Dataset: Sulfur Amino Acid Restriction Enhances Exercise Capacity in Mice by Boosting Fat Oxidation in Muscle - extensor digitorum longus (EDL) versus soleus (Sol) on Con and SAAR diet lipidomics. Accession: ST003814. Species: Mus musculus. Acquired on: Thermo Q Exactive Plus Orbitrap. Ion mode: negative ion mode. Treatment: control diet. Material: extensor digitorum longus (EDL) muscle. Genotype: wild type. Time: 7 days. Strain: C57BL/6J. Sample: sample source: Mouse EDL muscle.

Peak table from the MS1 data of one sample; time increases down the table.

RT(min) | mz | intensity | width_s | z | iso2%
8.25 | 721.373 | 2.0e5 | 10 | 1 | -
8.25 | 992.536 | 2.0e5 | 30 | - | -
8.25 | 566.368 | 1.6e5 | 8 | 1 | -
8.25 | 748.392 | 1.5e5 | 10 | - | -
8.25 | 440.374 | 1.1e5 | 8 | - | -
8.25 | 393.301 | 9.5e4 | 48 | - | -
8.25 | 358.239 | 8.9e4 | 7 | - | -
8.25 | 656.379 | 7.7e4 | 11 | - | -
8.27 | 552.273 | 5.8e5 | 8 | - | -
8.27 | 339.158 | 4.3e5 | 8 | 1 | -
8.27 | 236.988 | 3.4e5 | 10 | - | -
8.27 | 638.368 | 2.4e5 | 11 | 1 | -
8.27 | 238.985 | 2.1e5 | 8 | - | -
8.27 | 494.030 | 1.2e5 | 6 | - | -
8.27 | 528.274 | 9.1e4 | 7 | - | -
8.27 | 670.394 | 8.3e4 | 11 | - | -
8.29 | 439.343 | 2.0e5 | 30 | 1 | -
8.29 | 492.034 | 1.4e5 | 7 | - | -
8.29 | 355.228 | 1.3e5 | 28 | - | -
8.29 | 803.437 | 8.4e4 | 8 | 1 | -
8.29 | 488.302 | 7.2e4 | 8 | - | -
8.32 | 591.295 | 1.0e5 | 8 | - | -
8.32 | 413.195 | 9.1e4 | 8 | - | -
8.32 | 553.411 | 8.5e4 | 60 | - | -
8.32 | 269.249 | 8.3e4 | 71 | - | -
8.32 | 583.422 | 6.8e4 | 62 | - | -
8.34 | 211.170 | 3.2e5 | 11 | 1 | -
8.34 | 355.286 | 2.4e5 | 18 | - | -
8.34 | 355.204 | 1.7e5 | 10 | - | -
8.34 | 343.192 | 7.5e4 | 14 | - | -
8.37 | 530.302 | 5.4e5 | 10 | 1 | 30
8.37 | 395.317 | 4.0e5 | 23 | 1 | -
8.37 | 457.366 | 3.3e5 | 10 | - | -
8.37 | 407.317 | 2.6e5 | 14 | 1 | -
8.37 | 718.353 | 2.3e5 | 11 | 1 | -
8.37 | 540.331 | 2.0e5 | 10 | 1 | -
8.37 | 557.321 | 1.9e5 | 8 | 1 | -
8.37 | 331.228 | 1.7e5 | 34 | 1 | -
8.37 | 612.306 | 1.2e5 | 8 | - | -
8.37 | 569.223 | 1.2e5 | 8 | - | -
8.37 | 209.155 | 1.0e5 | 35 | - | -
8.37 | 536.300 | 7.4e4 | 14 | - | -
8.37 | 890.468 | 6.7e4 | 41 | - | -
8.39 | 307.228 | 5.4e5 | 13 | 1 | -
8.39 | 224.028 | 3.8e5 | 8 | - | -
8.39 | 277.166 | 2.3e5 | 8 | - | -
8.39 | 497.093 | 2.0e5 | 10 | 1 | 63
8.39 | 554.755 | 1.2e5 | 6 | - | -
8.39 | 240.059 | 1.1e5 | 8 | - | -
8.39 | 541.412 | 1.0e5 | 24 | - | -
8.39 | 523.400 | 8.7e4 | 47 | - | -
8.39 | 555.426 | 7.7e4 | 40 | - | -
8.39 | 365.306 | 6.9e4 | 35 | - | -
8.39 | 874.473 | 6.8e4 | 30 | - | -
8.41 | 299.223 | 4.6e5 | 11 | 1 | -
8.41 | 251.129 | 2.0e5 | 10 | - | -
8.41 | 413.328 | 1.9e5 | 14 | 1 | -
8.41 | 241.057 | 8.5e4 | 7 | - | -
8.41 | 800.357 | 8.3e4 | 10 | - | -
8.44 | 411.348 | 2.6e5 | 11 | - | -
8.44 | 427.343 | 2.5e5 | 14 | - | -
8.44 | 453.359 | 2.2e5 | 28 | 1 | -
8.44 | 511.401 | 1.4e5 | 23 | 1 | -
8.44 | 357.208 | 1.3e5 | 7 | - | -
8.44 | 664.384 | 8.9e4 | 13 | - | -
8.44 | 492.015 | 7.0e4 | 9 | - | -
8.44 | 351.173 | 6.7e4 | 18 | - | -
8.44 | 474.343 | 6.6e4 | 10 | - | -
8.46 | 235.171 | 1.5e5 | 21 | - | -
8.46 | 411.179 | 9.7e4 | 10 | - | -
8.46 | 690.399 | 8.3e4 | 11 | - | -
8.46 | 490.017 | 6.6e4 | 7 | - | -
8.48 | 489.260 | 4.8e5 | 16 | 1 | -
8.48 | 341.306 | 3.6e5 | 11 | 1 | -
8.48 | 341.213 | 2.0e5 | 10 | 1 | -
8.48 | 441.359 | 1.4e5 | 17 | 1 | -
8.48 | 307.265 | 1.4e5 | 10 | - | -
8.48 | 421.333 | 1.1e5 | 16 | - | -
8.48 | 510.379 | 6.8e4 | 7 | - | -
8.51 | 345.244 | 1.4e5 | 30 | 1 | -
8.51 | 704.415 | 8.8e4 | 16 | - | -
8.51 | 682.395 | 8.1e4 | 16 | - | -
8.51 | 534.281 | 6.7e4 | 7 | - | -
8.53 | 345.207 | 5.1e5 | 10 | 1 | -
8.53 | 428.337 | 2.1e5 | 10 | 1 | -
8.53 | 421.294 | 2.0e5 | 11 | 1 | -
8.53 | 375.267 | 1.3e5 | 10 | - | -
8.53 | 750.408 | 8.8e4 | 9 | - | -
8.53 | 412.342 | 8.4e4 | 10 | - | -
8.53 | 269.155 | 6.6e4 | 9 | - | -
8.55 | 687.413 | 3.2e5 | 10 | 1 | -
8.55 | 723.389 | 1.1e5 | 10 | 1 | -
8.55 | 223.171 | 8.7e4 | 26 | - | -
8.58 | 662.366 | 1.3e5 | 10 | 1 | -
8.58 | 506.326 | 7.4e4 | 14 | 1 | -
8.60 | 351.291 | 1.5e5 | 16 | - | -
8.60 | 460.283 | 6.6e4 | 7 | 1 | -
8.63 | 291.197 | 9.6e4 | 11 | - | -
8.63 | 391.285 | 9.1e4 | 13 | - | -
8.63 | 669.402 | 9.1e4 | 10 | 1 | -
8.63 | 445.309 | 7.3e4 | 11 | - | -
8.65 | 395.244 | 2.3e5 | 17 | 1 | -
8.65 | 303.233 | 7.7e4 | 13 | - | -
8.67 | 341.270 | 2.4e5 | 16 | 1 | -
8.67 | 355.322 | 2.1e5 | 11 | 1 | -
8.67 | 493.390 | 8.6e4 | 33 | 1 | -
8.70 | 205.160 | 2.8e5 | 10 | 1 | -
8.70 | 478.294 | 2.3e5 | 11 | 1 | -
8.70 | 671.417 | 1.9e5 | 11 | 1 | -
8.70 | 264.161 | 1.3e5 | 19 | - | -
8.70 | 707.395 | 8.5e4 | 10 | - | -
8.72 | 960.546 | 2.8e5 | 39 | 1 | 27
8.72 | 333.244 | 2.0e5 | 13 | 1 | -
8.72 | 538.352 | 2.0e5 | 10 | 1 | -
8.72 | 343.228 | 1.7e5 | 19 | 1 | -
8.72 | 540.368 | 1.4e5 | 9 | - | -
8.72 | 276.161 | 8.3e4 | 9 | - | -
8.72 | 679.982 | 7.7e4 | 74 | - | -
8.72 | 506.289 | 7.5e4 | 7 | - | -
8.72 | 402.323 | 6.9e4 | 9 | - | -
8.72 | 473.341 | 6.6e4 | 13 | - | -
8.74 | 497.385 | 3.5e5 | 14 | 1 | -
8.74 | 365.234 | 2.1e5 | 10 | 1 | -
8.74 | 355.228 | 1.7e5 | 11 | - | -
8.74 | 708.446 | 8.7e4 | 13 | 1 | -
8.74 | 297.083 | 7.9e4 | 34 | - | -
8.74 | 297.410 | 7.0e4 | 23 | - | -
8.74 | 435.311 | 6.5e4 | 27 | - | -
8.77 | 383.317 | 5.5e5 | 9 | 1 | -
8.77 | 380.223 | 3.0e5 | 9 | 1 | 44
8.77 | 568.363 | 2.6e5 | 10 | 1 | -
8.77 | 353.174 | 2.1e5 | 10 | 1 | -
8.77 | 585.218 | 1.1e5 | 9 | - | -
8.79 | 486.380 | 3.7e5 | 10 | 1 | -
8.79 | 301.217 | 1.5e5 | 11 | - | -
8.79 | 301.181 | 9.7e4 | 11 | - | -
8.79 | 333.221 | 8.2e4 | 16 | - | -
8.79 | 426.358 | 7.1e4 | 9 | - | -
8.79 | 690.962 | 6.3e4 | 66 | - | -
8.82 | 467.375 | 3.7e5 | 16 | 1 | -
8.82 | 351.216 | 1.8e5 | 10 | 1 | -
8.82 | 281.174 | 1.2e5 | 9 | - | -
8.82 | 247.171 | 1.2e5 | 11 | - | -
8.82 | 200.174 | 1.1e5 | 10 | - | -
8.82 | 530.370 | 7.4e4 | 16 | - | -
8.82 | 458.086 | 7.2e4 | 37 | - | -
8.82 | 944.551 | 7.1e4 | 62 | - | -
8.82 | 413.210 | 6.4e4 | 11 | - | -
8.84 | 237.186 | 1.6e5 | 13 | - | -
8.84 | 423.349 | 1.6e5 | 19 | 1 | -
8.84 | 427.307 | 1.3e5 | 11 | 1 | -
8.84 | 401.231 | 9.6e4 | 13 | - | -
8.84 | 918.499 | 8.1e4 | 50 | 1 | -
8.84 | 460.083 | 6.9e4 | 36 | - | -
8.84 | 225.223 | 6.7e4 | 10 | - | -
8.86 | 386.092 | 3.9e5 | 12 | 1 | 33
8.86 | 439.380 | 2.5e5 | 12 | 1 | -
8.86 | 355.286 | 1.7e5 | 23 | - | -
8.86 | 858.479 | 9.1e4 | 46 | - | -
8.86 | 567.428 | 8.4e4 | 36 | 1 | -
8.89 | 349.242 | 2.6e5 | 12 | 1 | -
8.91 | 540.243 | 4.9e5 | 10 | 1 | 28
8.91 | 567.262 | 2.8e5 | 10 | 1 | -
8.94 | 388.156 | 1.7e5 | 13 | 1 | -
8.96 | 355.205 | 1.5e5 | 10 | 1 | 35
8.98 | 309.280 | 2.1e5 | 9 | 1 | -
8.98 | 512.395 | 1.3e5 | 9 | 1 | -
8.98 | 327.291 | 1.1e5 | 32 | - | -
9.01 | 289.218 | 1.6e5 | 10 | - | -
9.01 | 507.085 | 7.9e4 | 10 | - | -
9.03 | 239.060 | 4.3e5 | 9 | - | -
9.03 | 671.417 | 2.4e5 | 12 | 1 | 12
9.03 | 485.313 | 2.3e5 | 19 | 1 | -
9.03 | 571.112 | 2.0e5 | 9 | 1 | 60
9.03 | 224.028 | 1.8e5 | 9 | - | -
9.03 | 313.079 | 1.6e5 | 9 | - | -
9.06 | 315.197 | 5.5e5 | 10 | 1 | -
9.06 | 367.322 | 3.8e5 | 16 | 1 | -
9.06 | 347.154 | 1.7e5 | 19 | 1 | -
9.06 | 721.374 | 1.7e5 | 10 | 1 | 40
9.06 | 748.393 | 1.4e5 | 10 | 1 | -
9.06 | 397.333 | 1.2e5 | 19 | 1 | -
9.06 | 297.048 | 1.1e5 | 9 | - | -
9.06 | 295.171 | 1.0e5 | 10 | - | -
9.06 | 387.027 | 8.3e4 | 119 | - | -
9.06 | 598.131 | 8.2e4 | 9 | 1 | -
9.06 | 353.232 | 8.0e4 | 10 | - | -
9.06 | 481.390 | 7.8e4 | 57 | - | -
9.06 | 880.557 | 7.2e4 | 26 | - | -
9.10 | 462.300 | 3.9e5 | 10 | 1 | -
9.10 | 239.202 | 3.5e5 | 13 | 1 | -
9.10 | 351.291 | 2.5e5 | 12 | 1 | -
9.10 | 321.208 | 1.6e5 | 10 | - | -
9.10 | 449.364 | 1.0e5 | 20 | - | -
9.13 | 652.384 | 6.8e4 | 10 | - | -
9.13 | 449.327 | 6.7e4 | 32 | - | -
9.15 | 327.254 | 2.5e5 | 36 | 1 | -
9.18 | 317.213 | 5.3e5 | 10 | 1 | -
9.18 | 225.186 | 3.9e5 | 13 | 1 | -
9.18 | 439.380 | 2.0e5 | 13 | - | -
